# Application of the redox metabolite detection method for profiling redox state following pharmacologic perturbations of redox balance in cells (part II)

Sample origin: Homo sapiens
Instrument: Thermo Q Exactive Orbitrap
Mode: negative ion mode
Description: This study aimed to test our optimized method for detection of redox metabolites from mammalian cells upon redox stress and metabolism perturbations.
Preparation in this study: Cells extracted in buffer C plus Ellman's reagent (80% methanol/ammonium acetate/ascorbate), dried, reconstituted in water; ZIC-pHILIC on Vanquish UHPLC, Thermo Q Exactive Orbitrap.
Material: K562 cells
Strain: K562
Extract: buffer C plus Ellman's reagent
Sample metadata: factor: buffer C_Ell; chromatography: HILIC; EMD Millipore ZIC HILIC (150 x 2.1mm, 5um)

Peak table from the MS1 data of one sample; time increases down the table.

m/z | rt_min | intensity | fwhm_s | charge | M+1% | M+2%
322.115 | 6.38 | 9.5e4 | 6 | - | - | -
599.065 | 6.38 | 9.4e4 | 4 | - | - | -
596.979 | 6.38 | 8.8e4 | 9 | - | - | -
406.994 | 6.38 | 8.7e4 | 6 | - | - | -
221.155 | 6.38 | 8.6e4 | 9 | - | - | -
289.038 | 6.38 | 7.8e4 | 9 | - | - | -
253.095 | 6.38 | 7.4e4 | 3 | - | - | -
517.212 | 6.38 | 7.3e4 | 9 | - | - | -
366.039 | 6.38 | 6.8e4 | 11 | - | - | -
278.125 | 6.38 | 6.8e4 | 6 | - | - | -
288.918 | 6.38 | 6.5e4 | 4 | - | - | -
424.069 | 6.40 | 2.1e5 | 6 | - | - | -
342.984 | 6.40 | 2.0e5 | 10 | - | - | -
408.091 | 6.40 | 1.3e5 | 8 | - | - | -
328.049 | 6.40 | 6.4e4 | 6 | - | - | -
373.018 | 6.42 | 1.0e6 | 6 | 1 | 11 | 8
120.999 | 6.42 | 9.9e5 | 11 | - | - | -
189.004 | 6.42 | 9.6e5 | 13 | - | - | -
117.019 | 6.42 | 8.9e5 | 13 | - | - | -
774.959 | 6.42 | 6.9e5 | 11 | - | - | -
319.079 | 6.42 | 6.9e5 | 6 | 1 | 20 | -
555.004 | 6.42 | 6.8e5 | 6 | 1 | 17 | -
421.227 | 6.42 | 5.6e5 | 5 | 1 | 25 | -
452.097 | 6.42 | 4.8e5 | 7 | - | - | -
229.959 | 6.42 | 4.5e5 | 8 | - | - | -
123.015 | 6.42 | 4.3e5 | 11 | - | - | -
391.034 | 6.42 | 4.3e5 | 11 | - | - | -
135.971 | 6.42 | 4.0e5 | 152 | - | - | -
442.969 | 6.42 | 3.8e5 | 6 | 1 | 27 | -
227.961 | 6.42 | 3.6e5 | 6 | - | - | -
339.201 | 6.42 | 3.5e5 | 9 | 1 | 22 | -
253.050 | 6.42 | 3.4e5 | 3 | - | - | -
368.983 | 6.42 | 3.3e5 | 6 | - | - | -
291.009 | 6.42 | 3.2e5 | 7 | - | - | -
229.977 | 6.42 | 2.9e5 | 11 | - | - | -
295.034 | 6.42 | 2.4e5 | 6 | - | - | -
91.249 | 6.42 | 2.4e5 | 11 | - | - | -
176.057 | 6.42 | 2.0e5 | 9 | - | - | -
122.007 | 6.42 | 2.0e5 | 11 | - | - | -
586.994 | 6.42 | 1.9e5 | 9 | - | - | -
239.077 | 6.42 | 1.8e5 | 5 | - | - | -
248.021 | 6.42 | 1.6e5 | 9 | - | - | -
229.003 | 6.42 | 1.6e5 | 4 | - | - | -
576.986 | 6.42 | 1.6e5 | 8 | - | - | -
255.990 | 6.42 | 1.4e5 | 6 | - | - | -
309.102 | 6.42 | 1.3e5 | 6 | - | - | -
82.030 | 6.42 | 1.3e5 | 9 | - | - | -
230.003 | 6.42 | 1.3e5 | 4 | - | - | -
312.172 | 6.42 | 1.3e5 | 11 | - | - | -
503.196 | 6.42 | 1.2e5 | 6 | - | - | -
417.007 | 6.42 | 1.2e5 | 6 | - | - | -
390.037 | 6.42 | 1.1e5 | 10 | - | - | -
425.004 | 6.42 | 1.1e5 | 6 | - | - | -
260.981 | 6.42 | 1.0e5 | 11 | - | - | -
378.988 | 6.43 | 5.5e5 | 6 | 1 | 12 | -
521.008 | 6.43 | 3.6e5 | 5 | - | - | -
595.976 | 6.43 | 3.0e5 | 8 | - | - | -
408.106 | 6.43 | 2.7e5 | 10 | - | - | -
565.005 | 6.43 | 2.1e5 | 6 | - | - | -
557.020 | 6.43 | 2.0e5 | 8 | 1 | 46 | -
576.079 | 6.43 | 1.4e5 | 10 | 1 | 21 | -
351.960 | 6.43 | 1.2e5 | 6 | - | - | -
379.015 | 6.43 | 7.1e4 | 10 | - | - | -
111.020 | 6.45 | 9.9e5 | 9 | - | - | -
152.989 | 6.45 | 9.0e5 | 13 | - | - | -
365.011 | 6.45 | 6.6e5 | 7 | - | - | -
181.992 | 6.45 | 6.2e5 | 9 | - | - | -
239.060 | 6.45 | 5.7e5 | 9 | - | - | -
782.950 | 6.45 | 5.2e5 | 11 | 1 | 57 | 30
128.051 | 6.45 | 4.8e5 | 9 | - | - | -
389.012 | 6.45 | 4.0e5 | 6 | - | - | -
128.017 | 6.45 | 3.4e5 | 6 | - | - | -
347.038 | 6.45 | 3.4e5 | 5 | - | - | -
365.022 | 6.45 | 3.1e5 | 7 | - | - | -
339.124 | 6.45 | 2.4e5 | 10 | - | - | -
122.991 | 6.45 | 2.3e5 | 15 | - | - | -
240.013 | 6.45 | 2.1e5 | 10 | - | - | -
381.031 | 6.45 | 2.1e5 | 11 | - | - | -
790.942 | 6.45 | 2.0e5 | 9 | - | - | -
282.252 | 6.45 | 1.7e5 | 41 | - | - | -
323.037 | 6.45 | 1.6e5 | 6 | - | - | -
464.917 | 6.45 | 1.6e5 | 9 | - | - | -
298.157 | 6.45 | 1.4e5 | 6 | - | - | -
462.968 | 6.45 | 1.4e5 | 9 | - | - | -
365.070 | 6.45 | 1.2e5 | 6 | - | - | -
326.188 | 6.45 | 1.1e5 | 13 | - | - | -
294.994 | 6.45 | 1.0e5 | 11 | - | - | -
531.980 | 6.45 | 1.0e5 | 8 | - | - | -
325.041 | 6.45 | 9.9e4 | 5 | - | - | -
564.009 | 6.45 | 8.9e4 | 4 | - | - | -
364.807 | 6.45 | 8.6e4 | 9 | - | - | -
598.062 | 6.45 | 8.5e4 | 7 | - | - | -
291.036 | 6.45 | 6.9e4 | 6 | - | - | -
277.144 | 6.45 | 6.5e4 | 10 | - | - | -
292.011 | 6.47 | 2.6e5 | 9 | 1 | 8 | -
144.030 | 6.49 | 5.8e5 | 11 | - | - | -
115.077 | 6.49 | 4.4e5 | 208 | - | - | -
471.951 | 6.49 | 3.4e5 | 6 | - | - | -
136.040 | 6.49 | 3.1e5 | 9 | - | - | -
449.969 | 6.49 | 2.9e5 | 6 | - | - | -
336.058 | 6.49 | 2.2e5 | 9 | 1 | 16 | -
283.069 | 6.49 | 1.3e5 | 5 | - | - | -
244.008 | 6.49 | 1.2e5 | 9 | - | - | -
286.920 | 6.49 | 1.1e5 | 73 | - | - | -
164.072 | 6.49 | 9.6e4 | 93 | - | - | -
335.063 | 6.49 | 8.7e4 | 5 | - | - | -
272.026 | 6.49 | 7.7e4 | 9 | - | - | -
392.036 | 6.49 | 6.7e4 | 9 | - | - | -
279.233 | 6.49 | 6.4e4 | 27 | - | - | -
346.060 | 6.49 | 6.3e4 | 5 | - | - | -
273.077 | 6.51 | 9.5e4 | 8 | - | - | -
146.966 | 6.52 | 7.2e5 | 7 | - | - | -
203.020 | 6.52 | 3.2e5 | 11 | - | - | -
231.024 | 6.52 | 2.7e5 | 8 | - | - | -
126.020 | 6.52 | 2.5e5 | 11 | - | - | -
253.032 | 6.52 | 1.9e5 | 10 | - | - | -
183.987 | 6.52 | 1.9e5 | 9 | - | - | -
171.103 | 6.52 | 1.8e5 | 109 | - | - | -
163.062 | 6.52 | 1.7e5 | 26 | - | - | -
98.025 | 6.52 | 1.6e5 | 15 | - | - | -
396.971 | 6.52 | 1.3e5 | 8 | - | - | -
199.098 | 6.52 | 9.9e4 | 11 | - | - | -
501.925 | 6.52 | 8.2e4 | 7 | - | - | -
173.057 | 6.52 | 8.0e4 | 9 | - | - | -
130.051 | 6.52 | 7.8e4 | 93 | - | - | -
234.995 | 6.52 | 7.4e4 | 8 | - | - | -
297.991 | 6.52 | 6.1e4 | 7 | - | - | -
116.035 | 6.56 | 6.0e5 | 13 | - | - | -
74.025 | 6.56 | 3.2e5 | 11 | - | - | -
137.036 | 6.56 | 2.6e5 | 13 | - | - | -
297.071 | 6.56 | 1.7e5 | 11 | - | - | -
168.028 | 6.56 | 1.5e5 | 11 | - | - | -
104.035 | 6.56 | 1.1e5 | 11 | - | - | -
213.997 | 6.56 | 8.6e4 | 9 | - | - | -
368.030 | 6.58 | 6.9e4 | 8 | - | - | -
203.068 | 6.60 | 7.5e5 | 15 | 1 | 7 | -
338.074 | 6.60 | 7.2e5 | 10 | 1 | 12 | -
119.035 | 6.60 | 3.7e5 | 28 | - | - | -
112.988 | 6.60 | 3.0e5 | 7 | - | - | -
176.002 | 6.60 | 1.6e5 | 9 | - | - | -
110.025 | 6.60 | 8.8e4 | 96 | - | - | -
344.041 | 6.60 | 7.9e4 | 14 | - | - | -
394.939 | 6.60 | 6.6e4 | 26 | - | - | -
315.082 | 6.60 | 5.7e4 | 8 | - | - | -
268.044 | 6.62 | 7.7e4 | 15 | - | - | -
121.030 | 6.63 | 5.8e5 | 86 | - | - | -
321.066 | 6.63 | 2.3e5 | 20 | 1 | 19 | -
226.084 | 6.63 | 2.1e5 | 11 | - | - | -
324.034 | 6.63 | 1.3e5 | 21 | - | - | -
172.025 | 6.63 | 1.2e5 | 15 | - | - | -
241.218 | 6.63 | 8.9e4 | 62 | - | - | -
105.046 | 6.63 | 8.0e4 | 63 | - | - | -
273.025 | 6.63 | 8.0e4 | 10 | - | - | -
317.019 | 6.63 | 7.7e4 | 8 | - | - | -
185.155 | 6.63 | 6.8e4 | 83 | - | - | -
301.042 | 6.63 | 6.7e4 | 16 | - | - | -
116.960 | 6.63 | 6.2e4 | 57 | - | - | -
168.050 | 6.63 | 6.2e4 | 28 | - | - | -
193.036 | 6.63 | 5.9e4 | 26 | - | - | -
255.982 | 6.63 | 5.5e4 | 21 | - | - | -
124.992 | 6.67 | 8.5e5 | 11 | - | - | -
185.022 | 6.67 | 3.9e5 | 11 | - | - | -
342.045 | 6.67 | 1.3e5 | 17 | - | - | -
319.079 | 6.67 | 1.3e5 | 18 | 1 | 15 | -
359.002 | 6.67 | 1.2e5 | 10 | - | - | -
280.044 | 6.67 | 1.0e5 | 20 | - | - | -
153.031 | 6.67 | 7.9e4 | 20 | - | - | -
381.971 | 6.67 | 6.4e4 | 13 | - | - | -
212.003 | 6.67 | 5.6e4 | 26 | - | - | -
178.992 | 6.67 | 5.6e4 | 57 | - | - | -
91.022 | 6.71 | 8.6e5 | 22 | - | - | -
318.933 | 6.71 | 8.1e5 | 9 | 1 | 8 | -
112.988 | 6.71 | 3.6e5 | 7 | - | - | -
81.046 | 6.71 | 3.1e5 | 113 | - | - | -
146.082 | 6.71 | 3.0e5 | 15 | - | - | -
100.986 | 6.71 | 2.9e5 | 20 | - | - | -
387.822 | 6.71 | 2.5e5 | 12 | - | - | -
190.010 | 6.71 | 2.0e5 | 20 | - | - | -
316.740 | 6.71 | 1.9e5 | 4 | - | - | -
155.046 | 6.71 | 1.4e5 | 15 | - | - | -
389.820 | 6.71 | 1.2e5 | 11 | - | - | -
189.088 | 6.71 | 1.2e5 | 13 | - | - | -
150.042 | 6.71 | 1.0e5 | 13 | - | - | -
377.050 | 6.71 | 9.1e4 | 9 | - | - | -
300.922 | 6.71 | 8.9e4 | 8 | - | - | -
158.003 | 6.71 | 8.6e4 | 13 | - | - | -
394.993 | 6.71 | 7.3e4 | 15 | - | - | -
135.045 | 6.71 | 6.0e4 | 15 | - | - | -
173.082 | 6.71 | 6.0e4 | 22 | - | - | -
140.035 | 6.71 | 5.5e4 | 31 | - | - | -
207.051 | 6.74 | 6.2e4 | 15 | - | - | -
269.249 | 6.74 | 6.2e4 | 23 | - | - | -
215.838 | 6.74 | 6.1e4 | 9 | - | - | -
265.044 | 6.74 | 6.1e4 | 14 | - | - | -
259.130 | 6.78 | 4.2e5 | 13 | - | - | -
293.115 | 6.78 | 9.5e4 | 11 | - | - | -
168.082 | 6.81 | 1.4e5 | 115 | - | - | -
205.160 | 6.81 | 1.1e5 | 115 | - | - | -
149.046 | 6.81 | 1.0e5 | 15 | - | - | -
192.034 | 6.81 | 8.1e4 | 24 | - | - | -
143.072 | 6.81 | 6.5e4 | 102 | - | - | -
161.009 | 6.85 | 9.3e5 | 13 | 1 | 5 | -
99.009 | 6.85 | 8.0e5 | 15 | - | - | -
180.034 | 6.85 | 4.6e5 | 13 | - | - | -
112.988 | 6.85 | 4.4e5 | 17 | - | - | -
157.026 | 6.85 | 2.8e5 | 11 | - | - | -
353.037 | 6.85 | 2.3e5 | 12 | 1 | 13 | -
593.961 | 6.85 | 1.7e5 | 21 | 1 | 29 | 18
113.036 | 6.85 | 1.4e5 | 11 | - | - | -
334.990 | 6.85 | 1.2e5 | 19 | - | - | -
372.061 | 6.85 | 1.1e5 | 11 | 1 | 19 | -
233.078 | 6.85 | 1.0e5 | 12 | - | - | -
171.067 | 6.85 | 7.0e4 | 83 | - | - | -
296.476 | 6.85 | 6.7e4 | 20 | - | - | -
96.978 | 6.85 | 6.4e4 | 76 | - | - | -
608.975 | 6.85 | 6.2e4 | 29 | - | - | -
533.985 | 6.85 | 6.1e4 | 20 | - | - | -
274.481 | 6.85 | 5.6e4 | 6 | - | - | -
174.041 | 6.85 | 5.5e4 | 30 | - | - | -
280.069 | 6.87 | 1.9e5 | 14 | - | - | -
349.053 | 6.87 | 1.7e5 | 11 | - | - | -
170.997 | 6.89 | 1.7e5 | 17 | - | - | -
185.112 | 6.89 | 1.3e5 | 115 | - | - | -
134.048 | 6.89 | 8.5e4 | 80 | - | - | -
354.051 | 6.89 | 7.7e4 | 12 | - | - | -
238.128 | 6.89 | 6.8e4 | 86 | - | - | -
395.001 | 6.89 | 5.5e4 | 15 | - | - | -
159.030 | 6.89 | 5.4e4 | 15 | - | - | -
122.086 | 6.92 | 4.6e5 | 13 | - | - | -
235.122 | 6.92 | 2.3e5 | 96 | - | - | -
384.062 | 6.92 | 7.1e4 | 16 | - | - | -
459.328 | 6.92 | 6.9e4 | 40 | - | - | -
275.041 | 6.92 | 5.4e4 | 11 | - | - | -
91.022 | 6.96 | 9.1e5 | 9 | - | - | -
159.066 | 6.96 | 2.1e5 | 15 | - | - | -
215.068 | 6.96 | 8.9e4 | 26 | - | - | -
253.218 | 6.96 | 8.7e4 | 62 | - | - | -
242.080 | 6.96 | 7.0e4 | 9 | - | - | -
308.987 | 6.96 | 5.6e4 | 8 | - | - | -
304.068 | 7.00 | 2.1e5 | 14 | 1 | 10 | -
213.002 | 7.00 | 1.8e5 | 17 | - | - | -
325.042 | 7.00 | 9.6e4 | 9 | - | - | -
116.929 | 7.00 | 8.5e4 | 93 | - | - | -
152.023 | 7.00 | 8.0e4 | 11 | - | - | -
384.098 | 7.00 | 6.7e4 | 43 | - | - | -
154.088 | 7.00 | 6.6e4 | 102 | - | - | -
405.030 | 7.03 | 2.0e5 | 12 | 1 | 14 | -
115.004 | 7.07 | 5.0e5 | 15 | - | - | -
173.057 | 7.07 | 1.4e5 | 13 | - | - | -
152.981 | 7.07 | 1.3e5 | 87 | - | - | -
387.019 | 7.07 | 1.1e5 | 24 | 1 | 19 | -
343.029 | 7.07 | 8.3e4 | 17 | - | - | -
348.979 | 7.07 | 7.7e4 | 13 | - | - | -
252.994 | 7.07 | 5.7e4 | 15 | - | - | -
91.022 | 7.10 | 8.7e5 | 9 | - | - | -
85.030 | 7.10 | 7.8e5 | 46 | - | - | -
194.991 | 7.10 | 2.1e5 | 46 | - | - | -
187.098 | 7.10 | 2.0e5 | 22 | - | - | -
122.968 | 7.10 | 1.2e5 | 50 | - | - | -
188.940 | 7.10 | 1.0e5 | 43 | - | - | -
131.024 | 7.10 | 7.8e4 | 54 | - | - | -
191.013 | 7.10 | 5.7e4 | 17 | - | - | -
289.029 | 7.12 | 1.0e6 | 16 | 1 | 16 | -
245.039 | 7.14 | 1.5e5 | 16 | 1 | 18 | -
233.031 | 7.14 | 1.2e5 | 14 | - | - | -
394.993 | 7.14 | 5.9e4 | 10 | - | - | -
355.001 | 7.18 | 1.5e5 | 16 | 1 | 19 | -
114.052 | 7.18 | 1.3e5 | 13 | - | - | -
191.011 | 7.18 | 6.7e4 | 17 | - | - | -
291.025 | 7.18 | 5.8e4 | 10 | - | - | -
137.987 | 7.18 | 5.7e4 | 24 | - | - | -
373.023 | 7.18 | 5.7e4 | 16 | - | - | -
429.152 | 7.20 | 1.6e5 | 50 | - | - | -
91.022 | 7.21 | 9.3e5 | 13 | - | - | -
143.108 | 7.21 | 6.1e5 | 22 | - | - | -
80.965 | 7.21 | 2.5e5 | 121 | - | - | -
114.060 | 7.21 | 1.7e5 | 11 | - | - | -
384.051 | 7.21 | 1.2e5 | 65 | 1 | 27 | -
114.060 | 7.21 | 1.1e5 | 9 | - | - | -
115.053 | 7.21 | 1.1e5 | 13 | - | - | -
168.050 | 7.21 | 6.4e4 | 65 | - | - | -
525.046 | 7.21 | 6.1e4 | 18 | - | - | -
226.072 | 7.23 | 5.5e4 | 11 | - | - | -
120.070 | 7.25 | 4.0e5 | 13 | - | - | -
100.986 | 7.25 | 3.1e5 | 95 | - | - | -
784.155 | 7.25 | 2.9e5 | 17 | 1 | 39 | -
391.572 | 7.25 | 1.6e5 | 17 | 2 | 33 | -
208.986 | 7.25 | 1.6e5 | 19 | - | - | -
103.999 | 7.25 | 1.3e5 | 100 | - | - | -
116.060 | 7.25 | 1.1e5 | 13 | - | - | -
369.009 | 7.25 | 9.3e4 | 29 | - | - | -
260.013 | 7.25 | 6.7e4 | 9 | - | - | -
288.073 | 7.25 | 6.5e4 | 9 | - | - | -
806.137 | 7.25 | 5.8e4 | 15 | - | - | -
347.026 | 7.27 | 1.0e6 | 69 | - | - | -
411.142 | 7.27 | 6.9e4 | 19 | - | - | -
365.037 | 7.28 | 3.2e5 | 49 | 1 | 18 | -
193.024 | 7.28 | 1.4e5 | 56 | - | - | -
93.035 | 7.28 | 1.2e5 | 111 | - | - | -
177.041 | 7.28 | 8.3e4 | 15 | - | - | -
294.180 | 7.28 | 7.6e4 | 33 | - | - | -
574.120 | 7.28 | 6.5e4 | 14 | - | - | -
122.025 | 7.28 | 6.0e4 | 54 | - | - | -
185.082 | 7.28 | 5.9e4 | 65 | - | - | -
210.983 | 7.28 | 5.5e4 | 13 | - | - | -
265.057 | 7.30 | 9.3e4 | 16 | - | - | -
286.054 | 7.32 | 1.6e5 | 16 | 2 | 24 | -
187.109 | 7.32 | 1.3e5 | 13 | - | - | -
114.061 | 7.32 | 8.8e4 | 11 | - | - | -
308.013 | 7.32 | 8.5e4 | 23 | - | - | -
303.036 | 7.32 | 6.6e4 | 15 | - | - | -
145.014 | 7.36 | 3.7e5 | 61 | - | - | -
573.117 | 7.36 | 2.8e5 | 14 | - | - | -
242.041 | 7.36 | 2.5e5 | 21 | - | - | -
370.946 | 7.36 | 1.8e5 | 14 | 1 | 14 | 16
338.026 | 7.36 | 8.9e4 | 11 | - | - | -
250.145 | 7.36 | 8.5e4 | 22 | - | - | -
218.023 | 7.36 | 7.9e4 | 17 | - | - | -
157.051 | 7.36 | 7.6e4 | 22 | - | - | -
371.111 | 7.36 | 6.9e4 | 11 | - | - | -
398.048 | 7.36 | 6.0e4 | 24 | - | - | -
265.044 | 7.36 | 5.9e4 | 10 | - | - | -
356.037 | 7.36 | 5.6e4 | 21 | - | - | -
376.066 | 7.38 | 2.7e5 | 17 | 1 | 14 | -
344.987 | 7.38 | 9.3e4 | 14 | - | - | -
111.009 | 7.39 | 9.7e5 | 33 | - | - | -
99.009 | 7.39 | 7.5e5 | 24 | - | - | -
112.988 | 7.39 | 4.3e5 | 6 | - | - | -
275.041 | 7.39 | 2.3e5 | 15 | 1 | 15 | -
185.969 | 7.39 | 1.9e5 | 17 | - | - | -
215.020 | 7.39 | 1.5e5 | 13 | - | - | -
350.078 | 7.39 | 1.4e5 | 9 | - | - | -
180.075 | 7.39 | 1.2e5 | 13 | - | - | -
332.136 | 7.39 | 1.1e5 | 10 | 1 | 5 | -
74.991 | 7.39 | 1.0e5 | 117 | - | - | -
392.061 | 7.39 | 9.6e4 | 15 | - | - | -
360.105 | 7.39 | 8.9e4 | 12 | - | - | -
293.052 | 7.39 | 8.2e4 | 12 | - | - | -
300.040 | 7.39 | 7.9e4 | 15 | - | - | -
342.095 | 7.39 | 7.5e4 | 11 | - | - | -
302.065 | 7.39 | 7.1e4 | 11 | - | - | -
574.002 | 7.39 | 6.5e4 | 11 | - | - | -
119.050 | 7.39 | 6.5e4 | 13 | - | - | -
201.041 | 7.39 | 5.7e4 | 17 | - | - | -
138.968 | 7.39 | 5.7e4 | 15 | - | - | -
369.085 | 7.39 | 5.4e4 | 11 | - | - | -
421.080 | 7.39 | 5.4e4 | 15 | - | - | -
354.084 | 7.41 | 6.5e5 | 12 | 1 | 19 | -
351.075 | 7.41 | 6.2e5 | 11 | 1 | 11 | -
246.062 | 7.41 | 2.9e5 | 15 | - | - | -
586.180 | 7.41 | 1.8e5 | 10 | 1 | 40 | -
421.117 | 7.41 | 9.6e4 | 9 | - | - | -
405.105 | 7.43 | 4.7e5 | 14 | 1 | 21 | 1
372.095 | 7.43 | 4.6e5 | 13 | 1 | 19 | -
168.078 | 7.43 | 4.0e5 | 15 | - | - | -
171.030 | 7.43 | 3.8e5 | 17 | - | - | -
204.088 | 7.43 | 3.6e5 | 11 | - | - | -
229.959 | 7.43 | 2.8e5 | 15 | 1 | 8 | 13
391.155 | 7.43 | 2.7e5 | 13 | - | - | -
163.040 | 7.43 | 1.9e5 | 15 | - | - | -
394.076 | 7.43 | 1.8e5 | 14 | 1 | 18 | -
311.116 | 7.43 | 1.8e5 | 9 | - | - | -
393.151 | 7.43 | 1.5e5 | 11 | 1 | 20 | -
332.076 | 7.43 | 1.4e5 | 16 | 1 | 18 | -
355.053 | 7.43 | 1.1e5 | 26 | - | - | -
399.098 | 7.43 | 1.0e5 | 9 | - | - | -
300.026 | 7.43 | 1.0e5 | 13 | - | - | -
354.117 | 7.43 | 9.2e4 | 8 | - | - | -
320.076 | 7.43 | 7.9e4 | 15 | - | - | -
292.083 | 7.43 | 6.4e4 | 12 | - | - | -
236.024 | 7.43 | 6.4e4 | 15 | - | - | -
124.988 | 7.43 | 6.4e4 | 43 | - | - | -
179.035 | 7.43 | 6.3e4 | 15 | - | - | -
594.212 | 7.43 | 6.3e4 | 10 | - | - | -
317.975 | 7.43 | 5.9e4 | 13 | - | - | -
415.133 | 7.43 | 5.8e4 | 12 | - | - | -
217.036 | 7.43 | 5.4e4 | 15 | - | - | -
608.162 | 7.45 | 8.5e4 | 11 | - | - | -
427.087 | 7.45 | 6.6e4 | 17 | 1 | 32 | -
265.074 | 7.46 | 5.4e5 | 9 | 1 | 11 | -
186.087 | 7.46 | 3.4e5 | 17 | - | - | -
264.077 | 7.46 | 1.5e5 | 9 | 1 | 19 | 42
189.077 | 7.46 | 1.3e5 | 15 | - | - | -
181.064 | 7.46 | 9.2e4 | 13 | - | - | -
135.045 | 7.46 | 7.5e4 | 46 | - | - | -
309.101 | 7.46 | 6.9e4 | 8 | - | - | -
350.089 | 7.46 | 6.6e4 | 14 | - | - | -
212.076 | 7.46 | 6.4e4 | 22 | - | - | -
297.047 | 7.50 | 6.0e5 | 15 | 1 | 13 | 4
219.032 | 7.50 | 5.7e5 | 9 | - | - | -
279.036 | 7.50 | 2.1e5 | 12 | 1 | 13 | -
218.035 | 7.50 | 1.6e5 | 9 | - | - | -
158.003 | 7.50 | 1.4e5 | 13 | - | - | -
305.033 | 7.50 | 1.2e5 | 12 | - | - | -
253.002 | 7.50 | 8.7e4 | 8 | - | - | -
396.972 | 7.50 | 6.2e4 | 11 | - | - | -
341.073 | 7.54 | 2.2e5 | 12 | - | - | -
212.024 | 7.54 | 1.2e5 | 11 | - | - | -
374.997 | 7.54 | 1.2e5 | 15 | - | - | -
393.093 | 7.56 | 8.1e4 | 20 | 1 | 7 | -
